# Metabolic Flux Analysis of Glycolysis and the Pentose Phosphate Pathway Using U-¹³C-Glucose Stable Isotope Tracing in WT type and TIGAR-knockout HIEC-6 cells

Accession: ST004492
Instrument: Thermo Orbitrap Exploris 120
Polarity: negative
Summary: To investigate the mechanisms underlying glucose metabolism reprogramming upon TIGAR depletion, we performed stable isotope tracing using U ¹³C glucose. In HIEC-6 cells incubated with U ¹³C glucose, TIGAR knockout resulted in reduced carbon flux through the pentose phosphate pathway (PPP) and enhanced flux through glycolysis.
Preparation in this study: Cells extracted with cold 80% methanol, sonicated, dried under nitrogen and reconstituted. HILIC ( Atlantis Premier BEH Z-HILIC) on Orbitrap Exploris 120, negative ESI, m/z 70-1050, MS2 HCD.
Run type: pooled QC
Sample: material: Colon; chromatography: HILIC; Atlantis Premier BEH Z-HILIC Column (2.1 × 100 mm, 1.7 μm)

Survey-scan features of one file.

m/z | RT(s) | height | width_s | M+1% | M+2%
83.025 | 467 | 1.0e5 | 7 | - | -
134.011 | 467 | 7.6e4 | 11 | - | -
116.072 | 467 | 6.3e4 | 2 | - | -
90.010 | 467 | 5.0e4 | 10 | - | -
118.016 | 468 | 1.6e5 | 5 | - | -
112.986 | 468 | 1.1e5 | 2 | - | -
94.981 | 468 | 7.7e4 | 5 | - | -
74.025 | 468 | 4.9e4 | 4 | - | -
80.002 | 469 | 2.1e5 | 2 | - | -
89.024 | 469 | 1.8e5 | 5 | - | -
112.986 | 469 | 1.0e5 | 1 | - | -
101.061 | 469 | 2.1e5 | 3 | - | -
84.991 | 469 | 1.7e5 | 3 | - | -
134.047 | 469 | 1.6e5 | 5 | - | -
130.087 | 469 | 1.3e5 | 8 | - | -
118.016 | 470 | 1.8e5 | 3 | - | -
145.027 | 470 | 1.7e5 | 90 | - | -
96.970 | 470 | 1.6e5 | 6 | - | -
108.032 | 470 | 7.8e4 | 20 | - | -
98.025 | 470 | 5.5e4 | 5 | - | -
118.918 | 470 | 4.5e4 | 67 | - | -
123.031 | 470 | 2.1e4 | 127 | - | -
132.900 | 470 | 2.0e5 | 32 | - | -
89.024 | 470 | 1.7e5 | 4 | - | -
98.949 | 470 | 1.7e5 | 8 | - | -
109.016 | 470 | 1.3e5 | 3 | - | -
116.072 | 470 | 6.5e4 | 3 | 8 | -
120.020 | 470 | 6.2e4 | 6 | - | -
78.959 | 471 | 1.6e5 | 4 | - | -
137.892 | 471 | 1.4e5 | 9 | - | -
83.025 | 471 | 9.3e4 | 2 | 7 | -
74.025 | 471 | 4.9e4 | 2 | - | -
134.888 | 472 | 3.0e4 | 24 | - | -
121.016 | 472 | 2.1e5 | 8 | - | -
85.004 | 472 | 1.4e5 | 14 | - | -
84.991 | 473 | 1.6e5 | 1 | - | -
92.013 | 473 | 8.7e4 | 18 | 14 | -
88.040 | 473 | 7.3e4 | 2 | - | -
83.025 | 473 | 1.0e5 | 3 | 6 | -
112.999 | 473 | 7.8e4 | 4 | - | -
